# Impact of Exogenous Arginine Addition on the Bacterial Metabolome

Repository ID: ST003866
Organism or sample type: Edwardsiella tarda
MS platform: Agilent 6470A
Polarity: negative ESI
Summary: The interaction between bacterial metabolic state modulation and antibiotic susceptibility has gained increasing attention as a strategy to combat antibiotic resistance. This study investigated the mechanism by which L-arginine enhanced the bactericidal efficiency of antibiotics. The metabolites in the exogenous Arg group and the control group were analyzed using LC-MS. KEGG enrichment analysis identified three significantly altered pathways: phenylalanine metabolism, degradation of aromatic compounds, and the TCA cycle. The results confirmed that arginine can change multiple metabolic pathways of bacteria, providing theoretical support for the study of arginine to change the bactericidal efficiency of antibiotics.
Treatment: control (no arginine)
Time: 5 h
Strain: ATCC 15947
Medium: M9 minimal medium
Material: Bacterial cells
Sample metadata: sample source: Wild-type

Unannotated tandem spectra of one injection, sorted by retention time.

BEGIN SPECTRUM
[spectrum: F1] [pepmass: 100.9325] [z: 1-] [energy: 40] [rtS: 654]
85.9996 3
100.9322 100
END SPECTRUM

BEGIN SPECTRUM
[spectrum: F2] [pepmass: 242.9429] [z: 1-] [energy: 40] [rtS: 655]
118.9648 17
146.9600 75
174.9551 100
217.8059 6
217.8333 13
END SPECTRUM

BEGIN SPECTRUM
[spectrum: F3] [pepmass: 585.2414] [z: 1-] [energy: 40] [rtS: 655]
78.9580 6
112.9847 3
152.9953 3
167.0108 3
281.2482 100
281.2838 4
282.2531 3
449.2671 44
449.3349 4
517.2529 16
END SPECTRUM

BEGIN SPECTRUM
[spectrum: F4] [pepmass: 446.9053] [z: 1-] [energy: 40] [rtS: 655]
146.9597 46
174.9550 100
242.9427 47
279.2306 4
310.9301 7
END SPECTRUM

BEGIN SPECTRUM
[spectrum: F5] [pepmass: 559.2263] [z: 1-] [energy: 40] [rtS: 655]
78.9575 22
152.9946 16
167.0099 13
217.8972 11
217.9390 26
218.9493 9
224.8487 10
255.2324 100
423.2483 49
491.2426 21
END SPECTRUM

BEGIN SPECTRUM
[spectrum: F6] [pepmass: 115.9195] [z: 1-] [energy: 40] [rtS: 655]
99.9245 29
100.9248 2
115.9196 100
END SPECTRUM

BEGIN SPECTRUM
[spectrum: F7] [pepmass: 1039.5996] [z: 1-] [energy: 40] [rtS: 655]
78.9577 91
96.9684 8
112.9846 11
152.9947 100
217.7478 23
267.2332 70
268.2365 8
1007.5767 47
1008.5845 8
1039.6104 7
END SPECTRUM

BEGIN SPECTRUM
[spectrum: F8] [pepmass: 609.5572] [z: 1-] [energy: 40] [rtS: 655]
78.9577 25
152.9947 21
205.1589 18
212.9549 17
217.7456 49
217.7830 17
224.8394 16
224.8624 20
392.4525 14
473.2819 100
END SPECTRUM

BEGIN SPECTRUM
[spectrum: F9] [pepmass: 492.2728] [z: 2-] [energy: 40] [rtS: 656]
78.9578 28
152.9945 31
196.0374 8
227.2009 72
255.2320 9
256.2362 25
267.2326 100
295.2638 80
424.2507 39
492.2771 41
END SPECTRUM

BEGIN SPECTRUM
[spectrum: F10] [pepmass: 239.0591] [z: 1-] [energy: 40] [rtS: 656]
74.9895 7
91.0209 7
102.9555 78
112.9842 5
223.0278 100
END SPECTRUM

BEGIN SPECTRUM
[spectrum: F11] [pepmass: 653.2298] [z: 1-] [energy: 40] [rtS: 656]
78.9576 6
84.8983 4
112.9845 15
146.9600 5
217.8271 47
217.8539 10
281.2483 100
449.2684 42
462.0106 5
517.2519 26
END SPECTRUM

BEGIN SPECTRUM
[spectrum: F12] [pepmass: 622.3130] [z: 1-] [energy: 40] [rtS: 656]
78.9577 29
96.9682 4
152.9947 100
218.9798 19
267.2338 17
354.0747 10
449.2708 6
622.3205 21
END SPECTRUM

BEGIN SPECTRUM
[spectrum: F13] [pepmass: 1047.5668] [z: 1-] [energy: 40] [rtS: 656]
78.9578 57
96.9685 5
112.9841 16
152.9947 100
196.0375 5
248.9599 7
267.2326 90
316.9482 6
560.3010 11
1047.5674 55
END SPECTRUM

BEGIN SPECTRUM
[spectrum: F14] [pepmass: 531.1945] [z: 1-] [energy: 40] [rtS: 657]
78.9578 29
102.9477 14
146.9370 48
190.9282 50
227.2007 100
258.9157 24
267.2326 96
326.9089 21
395.2219 40
464.2790 50
END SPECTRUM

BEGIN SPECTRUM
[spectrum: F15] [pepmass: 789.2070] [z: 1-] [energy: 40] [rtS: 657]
78.9578 13
112.9845 83
130.9108 12
224.8395 16
224.8611 14
281.2486 100
449.2682 29
450.9983 14
517.2578 53
679.2016 13
END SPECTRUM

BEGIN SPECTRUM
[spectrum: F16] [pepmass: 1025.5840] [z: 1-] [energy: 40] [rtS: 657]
78.9578 70
96.9683 8
152.9947 100
267.2326 57
268.2356 3
560.2985 32
1025.5863 32
END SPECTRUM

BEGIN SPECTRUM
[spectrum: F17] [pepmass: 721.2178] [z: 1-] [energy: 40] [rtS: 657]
78.9576 15
112.9841 45
180.9731 8
281.2484 100
281.2808 12
449.2690 26
490.8791 7
517.2529 38
702.2170 7
709.7441 7
END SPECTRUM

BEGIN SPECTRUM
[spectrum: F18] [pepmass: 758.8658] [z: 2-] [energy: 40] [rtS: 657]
112.9842 100
152.9946 44
180.9721 13
218.7057 28
218.7290 41
248.9599 44
267.2335 22
268.2350 14
316.9466 28
520.9105 16
END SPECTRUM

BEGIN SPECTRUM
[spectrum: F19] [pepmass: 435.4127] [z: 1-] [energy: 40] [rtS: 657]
78.9577 7
110.9839 6
167.0103 7
267.2330 100
268.2359 5
END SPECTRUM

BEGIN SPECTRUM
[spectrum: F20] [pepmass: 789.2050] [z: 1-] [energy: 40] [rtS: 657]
78.9579 11
112.9766 10
112.9840 45
152.9952 9
167.0107 9
217.7879 100
281.2484 60
440.1765 9
449.2675 9
517.2581 26
END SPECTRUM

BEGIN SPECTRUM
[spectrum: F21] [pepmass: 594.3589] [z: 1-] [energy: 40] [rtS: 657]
78.9577 100
152.9948 56
167.0094 15
198.0550 13
267.2332 88
270.0928 29
279.3261 11
594.3608 51
END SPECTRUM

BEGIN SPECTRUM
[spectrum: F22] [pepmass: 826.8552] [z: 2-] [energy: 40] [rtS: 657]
180.9717 20
190.7808 10
217.6762 17
217.7020 100
248.9599 65
316.9471 32
384.9312 13
452.9187 13
520.9088 20
588.8951 17
END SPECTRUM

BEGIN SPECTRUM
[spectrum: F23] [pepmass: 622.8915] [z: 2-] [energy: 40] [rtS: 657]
112.9841 5
152.9946 100
217.6810 6
267.2322 17
268.2353 3
295.2636 3
354.0748 8
449.2679 4
END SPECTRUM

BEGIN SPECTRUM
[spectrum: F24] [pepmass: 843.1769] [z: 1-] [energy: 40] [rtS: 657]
78.9576 14
112.9844 100
180.9717 10
219.1372 71
248.9607 27
267.2322 93
290.8631 10
435.2520 19
503.2397 38
784.4992 9
END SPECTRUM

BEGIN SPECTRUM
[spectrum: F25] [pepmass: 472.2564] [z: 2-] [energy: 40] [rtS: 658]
78.9576 10
116.9193 6
118.3174 9
118.3272 8
131.9431 10
152.9944 12
205.1589 100
218.7558 34
227.2013 50
457.2510 59
END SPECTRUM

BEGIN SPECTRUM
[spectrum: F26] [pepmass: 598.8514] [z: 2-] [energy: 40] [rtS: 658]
102.9475 26
146.9373 36
152.9945 25
190.9275 30
217.5976 26
217.6243 100
227.2011 46
258.9147 23
267.2320 40
326.9031 47
END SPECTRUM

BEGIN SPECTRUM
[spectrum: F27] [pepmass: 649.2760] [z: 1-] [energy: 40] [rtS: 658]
78.9578 100
104.9524 56
112.9844 22
152.9948 53
171.0058 40
219.9955 61
240.9278 22
267.2300 15
308.9155 23
649.2789 27
END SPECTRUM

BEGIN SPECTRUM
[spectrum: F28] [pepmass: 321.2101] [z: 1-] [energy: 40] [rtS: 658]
96.9587 73
116.9272 92
184.9164 6
206.8972 11
218.7490 12
219.9527 8
219.9887 13
240.9880 8
260.9951 7
321.2104 100
END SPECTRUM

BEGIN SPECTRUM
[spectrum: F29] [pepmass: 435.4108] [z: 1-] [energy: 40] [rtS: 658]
78.9578 6
110.9840 5
167.0104 7
267.2331 100
268.2362 5
END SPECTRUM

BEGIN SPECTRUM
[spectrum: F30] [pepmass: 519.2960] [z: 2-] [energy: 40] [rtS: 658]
78.9578 16
152.9944 32
217.7770 15
267.2326 100
281.2480 12
282.2519 8
283.2546 12
451.2709 22
519.2987 17
771.3617 12
END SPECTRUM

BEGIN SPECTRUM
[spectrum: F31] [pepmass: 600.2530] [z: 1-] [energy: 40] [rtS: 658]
78.9579 15
152.9948 13
196.0383 8
217.7597 21
217.8031 6
228.2053 8
267.2328 100
279.2331 14
464.2783 58
532.2674 15
END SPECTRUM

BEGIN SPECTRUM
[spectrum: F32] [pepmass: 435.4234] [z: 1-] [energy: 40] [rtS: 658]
78.9578 7
110.9839 5
167.0104 7
267.2330 100
268.2359 5
END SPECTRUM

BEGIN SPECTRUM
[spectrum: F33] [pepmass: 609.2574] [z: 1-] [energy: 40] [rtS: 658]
53.9738 5
71.9098 5
78.9579 13
152.9950 8
169.8215 6
205.1591 9
291.2560 5
418.9057 6
473.2816 100
474.2860 7
END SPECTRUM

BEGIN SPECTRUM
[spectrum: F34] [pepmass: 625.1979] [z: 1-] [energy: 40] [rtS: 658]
78.9580 20
112.9849 22
148.9557 42
216.9437 16
253.2171 100
284.9328 20
352.9187 29
421.2383 41
489.2266 33
566.9469 13
END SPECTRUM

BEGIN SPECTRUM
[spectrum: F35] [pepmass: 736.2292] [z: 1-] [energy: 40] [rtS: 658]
78.9580 23
112.9844 35
158.9265 16
162.1126 17
267.2335 100
464.2801 31
532.2658 38
557.6205 15
695.7150 19
711.6770 16
END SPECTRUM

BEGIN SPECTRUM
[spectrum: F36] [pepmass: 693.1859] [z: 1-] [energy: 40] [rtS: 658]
112.9843 56
148.9557 62
216.9432 27
224.8410 38
227.2019 40
243.1113 27
253.2173 100
340.2546 30
352.9196 70
489.2254 33
END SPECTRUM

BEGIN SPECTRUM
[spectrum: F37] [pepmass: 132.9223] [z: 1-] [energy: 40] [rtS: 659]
100.9321 6
115.9194 100
116.9194 8
117.9172 6
132.9220 11
END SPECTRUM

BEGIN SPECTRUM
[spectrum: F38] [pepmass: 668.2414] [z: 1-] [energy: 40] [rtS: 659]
60.0247 9
64.9032 9
78.9579 20
107.9436 10
112.9847 19
115.9198 15
146.9991 8
267.2330 100
464.2798 58
532.2695 16
END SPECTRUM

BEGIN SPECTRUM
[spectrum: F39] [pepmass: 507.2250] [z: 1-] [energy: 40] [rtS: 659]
78.9577 22
112.9843 13
152.9944 21
218.2236 9
267.2332 16
281.2481 100
281.2798 10
303.1039 9
449.2658 33
507.2216 43
END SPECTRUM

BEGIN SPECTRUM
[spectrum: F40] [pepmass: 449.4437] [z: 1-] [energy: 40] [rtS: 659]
78.9577 8
110.9840 5
167.0104 7
281.2486 100
282.2516 7
END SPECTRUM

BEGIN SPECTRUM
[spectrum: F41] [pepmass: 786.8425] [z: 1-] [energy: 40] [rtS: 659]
54.9201 8
57.0618 9
112.9841 13
146.9602 27
174.9552 100
242.9433 30
310.9300 18
378.9182 26
566.7224 11
END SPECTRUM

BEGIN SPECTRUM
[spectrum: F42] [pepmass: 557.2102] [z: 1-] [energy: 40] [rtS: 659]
78.9579 16
148.9559 23
152.9948 19
216.9423 8
253.2168 100
263.0238 7
284.9324 13
352.9218 8
421.2344 48
489.2242 27
END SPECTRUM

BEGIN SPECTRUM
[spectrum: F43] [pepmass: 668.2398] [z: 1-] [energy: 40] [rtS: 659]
78.9578 19
112.9845 23
115.9195 20
180.1163 11
196.0365 22
218.7697 12
267.2334 100
268.2390 12
464.2779 63
532.2629 22
END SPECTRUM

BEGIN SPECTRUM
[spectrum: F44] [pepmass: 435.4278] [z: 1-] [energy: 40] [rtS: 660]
78.9577 7
110.9840 5
167.0104 7
267.2330 100
268.2362 5
END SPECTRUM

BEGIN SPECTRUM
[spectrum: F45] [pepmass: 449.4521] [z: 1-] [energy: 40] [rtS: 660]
78.9577 8
110.9840 6
167.0105 6
281.2486 100
282.2515 7
END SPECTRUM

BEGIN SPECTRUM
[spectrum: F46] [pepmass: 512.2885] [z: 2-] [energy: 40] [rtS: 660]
78.9578 11
152.9947 28
267.2328 100
268.2362 7
512.2882 24
603.3405 5
757.3452 12
END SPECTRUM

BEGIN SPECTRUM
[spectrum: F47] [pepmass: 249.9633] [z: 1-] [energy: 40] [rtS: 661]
66.0970 5
79.9561 7
112.9843 100
113.9876 82
114.9890 7
162.0513 5
172.1159 5
221.1911 16
221.2169 9
END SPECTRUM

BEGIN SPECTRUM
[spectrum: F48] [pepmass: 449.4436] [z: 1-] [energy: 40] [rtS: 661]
78.9578 9
110.9840 6
167.0103 7
281.2485 100
282.2516 6
END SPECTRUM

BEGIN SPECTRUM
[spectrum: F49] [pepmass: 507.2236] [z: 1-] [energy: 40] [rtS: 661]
78.9577 18
110.9841 6
152.9939 14
167.0104 11
267.2333 9
268.2360 8
281.2479 100
282.2527 6
449.2673 30
507.2239 38
END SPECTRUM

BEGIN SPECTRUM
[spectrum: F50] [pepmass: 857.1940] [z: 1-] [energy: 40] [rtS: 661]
78.9575 15
112.9843 100
167.0107 13
174.9561 9
180.9717 19
224.8410 19
248.9591 29
281.2481 95
449.2692 16
517.2557 46
END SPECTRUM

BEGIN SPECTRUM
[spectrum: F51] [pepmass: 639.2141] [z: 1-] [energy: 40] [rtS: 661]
78.9577 10
110.9840 4
112.9842 20
167.0106 7
267.2328 100
268.2382 4
335.2206 3
435.2513 52
503.2381 29
END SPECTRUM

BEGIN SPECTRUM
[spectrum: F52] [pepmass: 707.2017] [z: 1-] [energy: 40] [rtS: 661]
78.9579 8
112.9843 38
167.0107 11
180.9717 4
267.2328 100
268.2382 5
335.2239 4
435.2492 27
503.2396 48
529.8506 4
END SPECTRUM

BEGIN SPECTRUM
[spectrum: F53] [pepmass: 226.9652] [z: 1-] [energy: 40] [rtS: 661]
70.9979 7
86.9924 12
92.9945 7
102.9874 16
114.9875 23
130.9823 87
142.9910 8
158.9774 100
162.9980 7
221.8110 8
END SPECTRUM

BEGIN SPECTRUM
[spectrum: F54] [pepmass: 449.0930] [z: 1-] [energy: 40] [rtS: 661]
78.9578 9
110.9840 6
167.0104 7
281.2485 100
END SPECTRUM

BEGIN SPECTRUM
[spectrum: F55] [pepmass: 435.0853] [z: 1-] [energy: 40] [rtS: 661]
78.9577 6
110.9839 5
167.0105 6
267.2328 100
END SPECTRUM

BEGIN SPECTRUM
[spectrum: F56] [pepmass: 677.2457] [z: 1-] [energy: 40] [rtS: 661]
78.9578 9
112.9848 6
152.9949 5
188.2257 5
205.1587 15
224.8426 5
457.2520 5
473.2821 100
474.2804 5
541.2744 20
END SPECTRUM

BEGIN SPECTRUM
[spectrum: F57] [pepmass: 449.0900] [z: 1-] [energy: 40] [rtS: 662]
78.9578 10
110.9839 6
152.9949 3
167.0105 7
281.2485 100
END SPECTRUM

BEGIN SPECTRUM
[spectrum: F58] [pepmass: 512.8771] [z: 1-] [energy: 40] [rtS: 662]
78.9578 16
104.9523 3
152.9947 35
267.2327 100
268.2362 14
END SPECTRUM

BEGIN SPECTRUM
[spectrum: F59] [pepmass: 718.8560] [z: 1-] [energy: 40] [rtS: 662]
78.9581 9
146.9604 29
152.9947 10
174.9554 100
220.1046 34
242.9435 25
310.9315 20
378.9197 22
446.9200 8
578.1453 7
END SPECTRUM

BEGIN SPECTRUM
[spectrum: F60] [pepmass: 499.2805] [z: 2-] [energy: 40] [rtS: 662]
78.9578 12
130.9820 21
152.9949 37
158.9777 53
217.7453 100
226.9656 28
227.2009 48
267.2320 45
499.2828 18
731.3210 13
END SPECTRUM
